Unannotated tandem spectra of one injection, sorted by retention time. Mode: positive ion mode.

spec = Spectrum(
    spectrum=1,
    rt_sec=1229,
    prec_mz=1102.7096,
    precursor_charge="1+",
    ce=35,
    peaks={339.376: 9, 485.428: 11, 486.274: 28, 487.236: 8, 633.309: 10, 647.294: 17, 648.281: 33, 665.310: 86, 666.377: 100, 892.252: 12, 893.319: 10, 971.500: 9, 1044.480: 24, 1084.600: 36}
)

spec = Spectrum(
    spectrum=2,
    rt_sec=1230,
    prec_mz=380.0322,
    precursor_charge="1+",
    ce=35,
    peaks={311.926: 100}
)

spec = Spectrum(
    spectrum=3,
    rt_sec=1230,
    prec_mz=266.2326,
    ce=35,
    peaks={166.111: 15, 167.112: 8, 174.019: 7, 174.984: 5, 195.111: 3, 201.975: 54, 220.191: 2, 223.109: 4, 237.955: 100, 239.032: 2, 248.168: 2, 249.163: 4, 251.107: 4, 257.760: 4}
)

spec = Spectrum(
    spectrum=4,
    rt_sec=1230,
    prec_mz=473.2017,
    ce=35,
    peaks={189.189: 11, 207.159: 100, 247.118: 20, 249.146: 10, 308.096: 11, 344.195: 9, 391.322: 10, 413.270: 21, 417.178: 13, 427.068: 21, 437.096: 27, 449.791: 9, 455.349: 58, 461.471: 18}
)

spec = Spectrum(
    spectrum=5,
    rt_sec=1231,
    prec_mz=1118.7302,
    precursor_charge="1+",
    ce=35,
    peaks={956.293: 100}
)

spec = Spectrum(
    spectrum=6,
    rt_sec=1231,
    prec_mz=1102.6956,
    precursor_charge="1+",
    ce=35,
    peaks={339.072: 12, 485.330: 24, 486.304: 13, 607.297: 14, 608.352: 7, 647.298: 17, 648.297: 41, 665.220: 67, 666.311: 100, 892.651: 8, 971.408: 7, 989.517: 9, 1044.501: 29, 1084.522: 46}
)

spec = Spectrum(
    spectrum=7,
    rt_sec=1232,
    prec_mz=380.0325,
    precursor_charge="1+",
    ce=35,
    peaks={311.967: 100}
)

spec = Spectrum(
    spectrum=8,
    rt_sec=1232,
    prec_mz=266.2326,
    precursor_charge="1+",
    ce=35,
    peaks={119.159: 5, 137.918: 4, 167.154: 7, 168.158: 2, 173.937: 4, 195.157: 5, 201.983: 58, 225.059: 3, 230.150: 2, 238.003: 100, 238.942: 6, 248.148: 6, 249.150: 3, 251.059: 6}
)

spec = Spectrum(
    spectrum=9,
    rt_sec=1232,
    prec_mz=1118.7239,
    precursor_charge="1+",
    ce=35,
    peaks={485.244: 48, 560.445: 33, 762.508: 28, 871.565: 59, 968.067: 14, 1007.916: 45, 1052.263: 100, 1086.117: 21, 1092.631: 39}
)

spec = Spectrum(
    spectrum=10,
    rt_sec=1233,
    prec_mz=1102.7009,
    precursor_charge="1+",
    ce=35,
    peaks={485.389: 13, 486.372: 17, 487.255: 6, 504.443: 7, 607.373: 10, 608.300: 15, 647.319: 16, 648.303: 19, 665.225: 62, 666.270: 100, 892.355: 6, 989.459: 6, 1044.355: 30, 1084.688: 36}
)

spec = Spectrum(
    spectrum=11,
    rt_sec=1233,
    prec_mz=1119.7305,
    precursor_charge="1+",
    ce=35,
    peaks={955.906: 100}
)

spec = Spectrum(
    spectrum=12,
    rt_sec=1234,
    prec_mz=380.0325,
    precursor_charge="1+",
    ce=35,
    peaks={311.909: 100}
)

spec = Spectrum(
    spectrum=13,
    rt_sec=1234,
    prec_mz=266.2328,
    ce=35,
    peaks={165.996: 9, 167.116: 6, 168.127: 1, 174.059: 10, 202.001: 44, 203.115: 3, 221.051: 3, 224.023: 1, 224.950: 2, 237.926: 100, 238.978: 5, 247.854: 6, 248.982: 1}
)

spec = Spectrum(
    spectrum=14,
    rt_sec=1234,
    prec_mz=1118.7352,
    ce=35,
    peaks={891.048: 69, 989.372: 20, 994.316: 56, 1090.933: 100, 1100.216: 31}
)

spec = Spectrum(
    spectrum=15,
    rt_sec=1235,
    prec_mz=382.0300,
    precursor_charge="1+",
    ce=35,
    peaks={313.889: 100}
)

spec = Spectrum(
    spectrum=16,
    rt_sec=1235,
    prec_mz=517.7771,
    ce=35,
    peaks={308.254: 17, 319.889: 20, 356.272: 39, 371.146: 25, 384.138: 23, 418.508: 55, 429.391: 37, 452.842: 35, 459.753: 53, 473.508: 23, 490.031: 39, 499.186: 100, 500.250: 37, 508.467: 43}
)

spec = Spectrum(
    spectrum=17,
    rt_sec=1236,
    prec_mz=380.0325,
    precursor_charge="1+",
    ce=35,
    peaks={311.952: 100}
)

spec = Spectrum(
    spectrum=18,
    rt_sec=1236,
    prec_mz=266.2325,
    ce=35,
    peaks={138.074: 6, 166.131: 16, 167.134: 10, 173.997: 8, 195.115: 7, 202.050: 60, 203.100: 4, 223.062: 7, 225.076: 3, 237.981: 100, 239.079: 4, 248.219: 3, 248.991: 2, 257.913: 6}
)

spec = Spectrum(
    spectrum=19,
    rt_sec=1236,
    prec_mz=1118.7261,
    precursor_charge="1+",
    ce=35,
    peaks={682.362: 53, 794.211: 76, 823.243: 38, 972.179: 19, 1074.885: 100, 1076.570: 10, 1086.374: 13, 1100.940: 73}
)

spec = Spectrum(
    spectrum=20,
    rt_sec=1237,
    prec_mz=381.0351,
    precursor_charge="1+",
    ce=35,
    peaks={312.036: 32, 312.999: 100}
)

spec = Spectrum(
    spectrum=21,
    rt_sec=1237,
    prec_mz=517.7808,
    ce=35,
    peaks={281.272: 35, 329.159: 29, 370.072: 29, 412.061: 50, 436.781: 42, 457.202: 67, 473.252: 66, 474.255: 63, 475.193: 71, 481.392: 61, 499.186: 65, 500.131: 100, 506.467: 57, 507.271: 30}
)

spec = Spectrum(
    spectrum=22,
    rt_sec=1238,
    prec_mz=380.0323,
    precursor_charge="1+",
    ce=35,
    peaks={311.911: 100}
)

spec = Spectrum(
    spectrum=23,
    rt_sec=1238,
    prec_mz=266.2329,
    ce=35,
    peaks={117.093: 2, 138.015: 2, 167.163: 2, 174.051: 5, 194.918: 5, 202.037: 49, 203.088: 5, 220.994: 2, 223.125: 2, 238.025: 100, 239.063: 5, 249.292: 6, 250.950: 3, 257.745: 5}
)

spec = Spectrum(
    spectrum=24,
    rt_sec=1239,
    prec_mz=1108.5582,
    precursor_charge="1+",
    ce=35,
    peaks={383.286: 1, 412.384: 2, 430.321: 1, 574.504: 1, 1001.386: 3, 1030.434: 10, 1048.408: 100, 1090.464: 9}
)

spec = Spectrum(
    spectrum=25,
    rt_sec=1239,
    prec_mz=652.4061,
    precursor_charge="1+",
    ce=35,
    peaks={435.292: 1, 545.374: 7, 574.436: 11, 577.118: 1, 592.387: 100, 634.401: 7}
)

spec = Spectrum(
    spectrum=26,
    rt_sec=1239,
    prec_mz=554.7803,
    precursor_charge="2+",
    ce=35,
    peaks={407.421: 24, 427.351: 25, 457.250: 24, 467.027: 34, 489.182: 26, 531.361: 28, 536.702: 61, 537.384: 29, 538.404: 57, 542.813: 100, 548.393: 46, 691.122: 93, 703.595: 36, 748.921: 33}
)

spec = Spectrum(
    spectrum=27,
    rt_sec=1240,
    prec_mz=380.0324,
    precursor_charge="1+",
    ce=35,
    peaks={311.955: 100}
)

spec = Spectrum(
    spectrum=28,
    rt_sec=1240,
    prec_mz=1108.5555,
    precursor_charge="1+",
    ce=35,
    peaks={412.360: 2, 430.525: 1, 574.440: 1, 1001.351: 2, 1030.393: 9, 1048.432: 100, 1090.498: 8}
)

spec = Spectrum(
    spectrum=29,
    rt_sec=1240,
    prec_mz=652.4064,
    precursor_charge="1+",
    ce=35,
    peaks={545.346: 6, 574.384: 11, 592.374: 100, 634.369: 8}
)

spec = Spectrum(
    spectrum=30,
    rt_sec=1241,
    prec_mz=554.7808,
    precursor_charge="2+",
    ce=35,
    peaks={426.813: 26, 467.591: 39, 529.316: 34, 537.188: 33, 538.349: 40, 547.816: 52, 548.483: 39, 622.886: 35, 633.010: 56, 669.036: 32, 677.649: 29, 691.611: 100, 702.842: 31, 748.169: 45}
)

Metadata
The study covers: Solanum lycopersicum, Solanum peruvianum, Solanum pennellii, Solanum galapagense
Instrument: LTQ-FT (Thermo Fisher Scientific)
Run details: cultivar: Furikoma; tissue: fruit; organism: Solanum lycopersicum
Title: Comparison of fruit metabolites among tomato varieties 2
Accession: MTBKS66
